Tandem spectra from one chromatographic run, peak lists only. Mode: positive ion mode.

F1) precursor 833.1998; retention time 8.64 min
m/z	rel_int
153.0594	0.153
353.0828	0.153
379.8021	0.146
581.2707	0.356
582.2916	0.528
596.2902	0.247
597.3041	0.159
604.2714	0.183
651.2776	0.166
833.2022	1.000

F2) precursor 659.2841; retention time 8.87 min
m/z	rel_int
337.1024	0.060
371.1629	0.074
527.2128	0.086
528.2125	0.075
599.3515	0.073
627.2599	0.089
628.2618	0.140
629.2672	0.090
630.2723	0.067
659.2833	1.000

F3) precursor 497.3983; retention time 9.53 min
m/z	rel_int
192.0662	0.110
197.7664	0.122
213.0075	0.118
256.1256	0.118
295.0500	0.112
325.0946	0.122
343.2656	0.122
494.5617	0.253
495.5820	0.177
497.3976	1.000

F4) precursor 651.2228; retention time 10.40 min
m/z	rel_int
124.0904	0.100
209.1146	0.096
226.9508	0.143
232.9006	0.108
243.2980	0.108
249.0051	0.125
300.9899	0.105
337.1044	1.000
338.1094	0.179
360.0117	0.097

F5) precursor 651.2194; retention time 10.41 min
m/z	rel_int
137.0631	0.127
165.1679	0.151
226.9625	0.131
234.0819	0.125
305.0414	0.129
313.0154	0.135
337.1039	1.000
345.2972	0.129
402.9261	0.127
535.3385	0.365

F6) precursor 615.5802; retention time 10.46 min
m/z	rel_int
80.9469	0.125
123.0455	0.120
166.0986	0.137
211.0996	0.125
229.9526	0.145
297.2054	0.125
309.1107	0.125
325.1652	0.171
415.2549	0.245
615.5789	1.000

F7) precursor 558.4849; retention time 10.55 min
m/z	rel_int
90.9795	0.135
120.9901	0.129
158.9643	0.212
177.1075	0.131
213.0045	0.127
226.9543	0.149
230.9843	0.137
243.0810	0.139
499.0228	0.143
558.4835	1.000

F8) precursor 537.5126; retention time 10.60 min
m/z	rel_int
94.0653	0.098
138.9967	0.103
262.2521	1.000
263.2578	0.178
264.8511	0.102
280.2641	0.197
282.2779	0.271
283.2802	0.119
299.3063	0.094
499.3818	0.127

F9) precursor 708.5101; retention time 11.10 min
m/z	rel_int
176.0719	0.162
423.1198	0.148
495.2674	0.348
551.3275	1.000
552.3428	0.346
607.3919	0.625
608.3914	0.511
609.4161	0.265
663.4564	0.365
664.4547	0.389

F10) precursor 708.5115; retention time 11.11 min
m/z	rel_int
495.2672	0.437
496.2675	0.148
551.3309	0.683
552.3347	0.390
607.3919	0.562
608.3914	0.143
608.4313	0.166
663.4526	1.000
665.4517	0.146
708.5022	0.173

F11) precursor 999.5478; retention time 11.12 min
m/z	rel_int
216.9258	0.089
334.8509	0.061
336.0049	0.065
337.1058	1.000
337.1531	0.064
338.1092	0.304
678.3041	0.055
685.4286	0.152
686.4367	0.098
884.8451	0.061

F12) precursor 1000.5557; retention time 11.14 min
m/z	rel_int
206.8871	0.107
337.1049	1.000
337.1754	0.103
338.1076	0.153
339.1141	0.101
339.1713	0.120
404.9601	0.113
497.9932	0.160
554.9434	0.115
685.4418	0.120

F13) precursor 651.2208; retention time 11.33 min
m/z	rel_int
182.0809	0.164
193.1200	0.155
232.9978	0.160
233.0311	0.223
236.0632	0.153
336.2271	0.171
337.1061	1.000
338.1084	0.313
550.9844	0.155
607.3790	0.171

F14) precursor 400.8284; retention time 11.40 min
m/z	rel_int
82.9442	0.150
140.0750	0.154
145.9030	0.163
156.1396	0.159
177.1951	0.186
311.2943	0.150
313.1606	0.156
339.1798	0.152
399.2162	0.302
399.3084	1.000

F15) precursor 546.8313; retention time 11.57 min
m/z	rel_int
82.9478	0.510
137.0611	0.482
190.0195	0.686
195.9787	0.503
216.9233	1.000
226.9540	0.741
281.1237	0.461
337.1140	0.727
354.9799	0.524
365.1373	0.455

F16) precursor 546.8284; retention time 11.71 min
m/z	rel_int
90.9795	0.550
216.9238	1.000
217.0648	0.567
222.9774	0.541
226.9525	0.575
277.1447	0.617
301.1829	0.575
315.0093	0.550
337.1177	0.833
338.1030	0.550

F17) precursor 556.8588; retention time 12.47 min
m/z	rel_int
90.9778	0.614
158.9652	0.976
176.0668	0.572
216.9240	0.542
219.9240	0.392
226.9518	1.000
261.0770	0.374
266.8546	0.374
329.1536	0.380
371.0942	0.374

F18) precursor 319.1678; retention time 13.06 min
m/z	rel_int
130.0641	0.118
165.9176	0.099
213.1159	0.545
237.1131	0.243
238.1128	0.185
239.1149	0.100
262.1187	0.137
278.1413	0.198
302.1464	0.120
319.1691	1.000

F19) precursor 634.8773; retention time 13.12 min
m/z	rel_int
90.9822	0.156
142.9376	0.204
158.9692	0.336
216.9204	0.249
218.9198	0.210
226.9522	1.000
362.9219	0.154
535.3334	0.176
536.3476	0.243
537.3459	0.193

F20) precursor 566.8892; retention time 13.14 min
m/z	rel_int
90.9737	0.138
133.0851	0.133
158.9689	0.312
226.9530	1.000
299.3014	0.122
310.3101	0.118
311.1580	0.120
362.9218	0.164
371.1566	0.137
565.1266	0.118

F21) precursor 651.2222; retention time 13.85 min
m/z	rel_int
152.0356	0.122
337.1051	1.000
338.1082	0.150
339.1137	0.096
442.8982	0.116
475.8127	0.116
501.7567	0.102
523.0160	0.108
527.1793	0.122
575.6661	0.104

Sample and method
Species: Porites
MS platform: maXis
Study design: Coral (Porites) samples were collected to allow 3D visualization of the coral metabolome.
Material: coral tissue
Project: 3D Coral Metabolomics
Keywords: coral
Repository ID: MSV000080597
